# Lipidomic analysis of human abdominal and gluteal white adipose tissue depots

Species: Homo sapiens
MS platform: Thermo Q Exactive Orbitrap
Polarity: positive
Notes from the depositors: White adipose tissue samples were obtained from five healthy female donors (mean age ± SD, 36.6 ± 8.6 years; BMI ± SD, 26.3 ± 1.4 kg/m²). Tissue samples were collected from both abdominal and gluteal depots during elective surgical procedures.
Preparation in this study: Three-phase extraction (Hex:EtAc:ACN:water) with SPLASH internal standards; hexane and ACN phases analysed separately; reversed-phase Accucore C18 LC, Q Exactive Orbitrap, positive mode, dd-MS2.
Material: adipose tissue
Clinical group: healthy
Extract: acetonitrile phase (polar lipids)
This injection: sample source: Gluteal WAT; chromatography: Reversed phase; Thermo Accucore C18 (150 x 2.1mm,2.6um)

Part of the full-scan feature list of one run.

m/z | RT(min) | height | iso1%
371.163 | 5.70 | 4.0e5 | -
266.173 | 5.70 | 3.8e5 | -
790.560 | 5.70 | 3.4e5 | 67
845.613 | 5.70 | 3.0e5 | 49
788.544 | 5.70 | 2.5e5 | -
425.135 | 5.70 | 2.4e5 | -
343.132 | 5.70 | 2.3e5 | -
481.255 | 5.70 | 2.2e5 | -
749.400 | 5.70 | 2.2e5 | -
1036.774 | 5.70 | 1.9e5 | 56
385.179 | 5.70 | 1.9e5 | -
439.151 | 5.70 | 1.7e5 | -
365.278 | 5.70 | 1.5e5 | -
352.247 | 5.70 | 1.5e5 | -
688.500 | 5.70 | 1.5e5 | -
493.123 | 5.70 | 1.0e5 | -
460.365 | 5.70 | 9.9e4 | -
453.862 | 5.70 | 9.4e4 | -
405.301 | 5.70 | 8.1e4 | -
328.082 | 5.70 | 8.0e4 | -
817.575 | 5.70 | 7.6e4 | -
257.100 | 5.70 | 7.2e4 | -
992.747 | 5.74 | 2.6e5 | 58
294.939 | 5.74 | 1.6e5 | -
659.288 | 5.74 | 1.4e5 | -
385.874 | 5.74 | 1.1e5 | -
422.883 | 5.74 | 9.9e4 | -
294.241 | 5.74 | 8.0e4 | -
375.845 | 5.74 | 7.3e4 | -
641.839 | 5.74 | 7.2e4 | -
743.504 | 5.74 | 7.1e4 | -
490.375 | 5.74 | 6.2e4 | -
259.191 | 5.78 | 4.6e5 | -
402.359 | 5.78 | 4.4e5 | -
948.721 | 5.78 | 2.7e5 | 58
783.575 | 5.78 | 1.9e5 | -
436.400 | 5.78 | 1.7e5 | -
528.909 | 5.78 | 7.8e4 | -
767.389 | 5.83 | 3.0e5 | 41
560.873 | 5.83 | 8.6e4 | -
373.901 | 5.83 | 5.7e4 | -
461.364 | 5.87 | 4.5e5 | 53
860.668 | 5.87 | 4.0e5 | 54
904.695 | 5.87 | 3.9e5 | 49
412.307 | 5.87 | 2.6e5 | 42
519.361 | 5.87 | 2.5e5 | -
823.604 | 5.87 | 2.5e5 | -
817.646 | 5.87 | 2.3e5 | -
495.327 | 5.87 | 1.8e5 | -
448.336 | 5.87 | 1.7e5 | -
640.394 | 5.87 | 1.7e5 | 70
290.867 | 5.87 | 1.4e5 | -
410.857 | 5.87 | 1.3e5 | -
260.158 | 5.87 | 9.9e4 | -
354.895 | 5.87 | 8.5e4 | -
860.597 | 5.87 | 8.1e4 | -
288.254 | 5.87 | 7.8e4 | -
432.333 | 5.87 | 7.4e4 | -
598.445 | 5.87 | 7.1e4 | -
478.337 | 5.87 | 6.0e4 | -
505.365 | 5.92 | 3.3e5 | 18
829.618 | 5.92 | 2.7e5 | 60
479.374 | 5.92 | 1.3e5 | -
392.374 | 5.92 | 1.3e5 | -
414.184 | 5.92 | 1.1e5 | -
464.896 | 5.92 | 6.7e4 | -
458.421 | 5.96 | 2.7e5 | -
298.311 | 5.96 | 2.3e5 | -
427.283 | 5.96 | 8.6e4 | -
824.663 | 6.00 | 1.8e5 | 62
371.102 | 6.00 | 1.5e5 | -
397.320 | 6.00 | 1.3e5 | -
568.426 | 6.00 | 1.0e5 | -
435.347 | 6.00 | 7.6e4 | -
274.275 | 6.00 | 5.2e4 | -
816.642 | 6.05 | 4.1e5 | -
478.179 | 6.05 | 2.5e5 | 45
485.361 | 6.05 | 2.1e5 | -
419.332 | 6.05 | 1.3e5 | -
497.259 | 6.05 | 1.2e5 | -
490.346 | 6.05 | 9.2e4 | -
513.389 | 6.05 | 4.9e4 | -
481.285 | 6.10 | 4.0e5 | 32
336.326 | 6.10 | 1.2e5 | -
772.616 | 6.14 | 4.1e5 | 50
351.100 | 6.14 | 1.6e5 | -
553.896 | 6.14 | 7.1e4 | -
628.861 | 6.14 | 4.5e4 | -
430.855 | 6.14 | 4.3e4 | -
728.590 | 6.23 | 4.0e5 | 41
301.901 | 6.23 | 4.1e4 | -
337.236 | 6.27 | 4.5e4 | -
684.563 | 6.32 | 3.7e5 | 42
707.595 | 6.32 | 3.2e5 | 44
751.621 | 6.32 | 2.9e5 | 45
454.463 | 6.32 | 8.7e4 | -
499.305 | 6.32 | 7.7e4 | -
317.116 | 6.32 | 6.3e4 | -
417.347 | 6.32 | 5.5e4 | -
558.403 | 6.32 | 4.7e4 | -
457.273 | 6.36 | 4.9e5 | 29
686.522 | 6.36 | 2.8e5 | -
731.389 | 6.36 | 2.5e5 | 43
726.434 | 6.36 | 1.2e5 | 44
437.436 | 6.36 | 5.2e4 | -
822.483 | 6.41 | 4.3e5 | -
750.403 | 6.41 | 1.1e5 | -
747.363 | 6.41 | 9.6e4 | -
558.858 | 6.41 | 5.2e4 | -
513.420 | 6.41 | 5.1e4 | -
546.438 | 6.41 | 5.1e4 | -
306.243 | 6.41 | 5.0e4 | -
438.347 | 6.45 | 4.4e5 | -
801.554 | 6.45 | 3.9e5 | -
640.537 | 6.45 | 3.7e5 | 31
829.585 | 6.45 | 2.2e5 | -
334.876 | 6.45 | 6.3e4 | -
391.830 | 6.45 | 5.9e4 | -
411.120 | 6.45 | 5.9e4 | -
252.218 | 6.45 | 4.5e4 | -
696.435 | 6.50 | 4.7e5 | 40
409.311 | 6.50 | 4.5e5 | -
716.402 | 6.50 | 4.5e5 | 69
741.494 | 6.50 | 3.9e5 | -
744.445 | 6.50 | 3.7e5 | 46
711.447 | 6.50 | 2.8e5 | -
694.420 | 6.50 | 1.7e5 | -
324.327 | 6.50 | 1.2e5 | -
772.477 | 6.50 | 1.1e5 | -
733.380 | 6.50 | 9.9e4 | -
804.503 | 6.50 | 9.4e4 | -
743.503 | 6.50 | 7.3e4 | -
557.347 | 6.50 | 5.7e4 | -
315.254 | 6.50 | 5.6e4 | -
270.316 | 6.50 | 5.3e4 | -
298.246 | 6.50 | 5.0e4 | -
661.467 | 6.50 | 5.0e4 | -
580.419 | 6.50 | 4.8e4 | -
639.366 | 6.54 | 5.2e5 | -
695.427 | 6.54 | 3.6e5 | -
319.227 | 6.54 | 1.8e5 | -
386.400 | 6.54 | 1.5e5 | -
293.174 | 6.54 | 5.8e4 | -
265.217 | 6.54 | 5.7e4 | -
327.346 | 6.54 | 5.5e4 | -
482.856 | 6.54 | 4.4e4 | -
454.867 | 6.54 | 4.3e4 | -
596.511 | 6.59 | 3.5e5 | 34
774.567 | 6.59 | 2.6e5 | 47
800.582 | 6.59 | 1.2e5 | -
295.212 | 6.59 | 6.1e4 | -
268.200 | 6.59 | 5.0e4 | -
589.838 | 6.59 | 4.7e4 | -
798.566 | 6.63 | 1.1e5 | -
532.883 | 6.63 | 4.8e4 | -
427.358 | 6.67 | 2.6e5 | -
818.593 | 6.67 | 8.2e4 | -
796.550 | 6.67 | 6.8e4 | -
358.151 | 6.67 | 5.2e4 | -
552.485 | 6.72 | 3.2e5 | 31
512.385 | 6.72 | 1.1e5 | -
513.389 | 6.72 | 8.4e4 | -
521.850 | 6.72 | 7.0e4 | -
561.365 | 6.72 | 4.7e4 | -
370.296 | 6.72 | 4.6e4 | -
583.880 | 6.76 | 2.1e5 | -
447.384 | 6.76 | 2.1e5 | -
495.891 | 6.76 | 8.8e4 | -
556.422 | 6.76 | 5.9e4 | -
919.547 | 6.81 | 4.9e5 | 63
897.564 | 6.81 | 3.8e5 | 63
409.311 | 6.81 | 3.3e5 | 32
471.288 | 6.81 | 1.8e5 | 31
504.860 | 6.81 | 1.4e5 | -
568.429 | 6.81 | 1.2e5 | -
426.842 | 6.81 | 1.2e5 | -
399.348 | 6.81 | 6.3e4 | -
341.233 | 6.81 | 5.0e4 | -
376.271 | 6.81 | 4.5e4 | -
478.390 | 6.85 | 4.5e5 | 30
420.886 | 6.85 | 2.9e5 | -
358.855 | 6.85 | 1.3e5 | -
624.849 | 6.85 | 1.1e5 | -
443.833 | 6.85 | 6.1e4 | -
565.406 | 6.90 | 4.5e5 | -
508.459 | 6.90 | 3.2e5 | 30
488.874 | 6.90 | 2.1e5 | -
556.861 | 6.90 | 1.6e5 | -
654.495 | 6.90 | 1.4e5 | -
505.865 | 6.90 | 1.2e5 | -
518.406 | 6.90 | 9.4e4 | -
277.217 | 6.90 | 6.1e4 | -
360.325 | 6.94 | 5.3e5 | -
478.845 | 6.94 | 7.5e4 | -
465.320 | 6.94 | 4.7e4 | -
630.806 | 6.94 | 4.5e4 | -
485.362 | 6.99 | 1.3e5 | -
426.395 | 6.99 | 6.0e4 | -
589.839 | 6.99 | 5.0e4 | -
481.331 | 6.99 | 4.6e4 | -
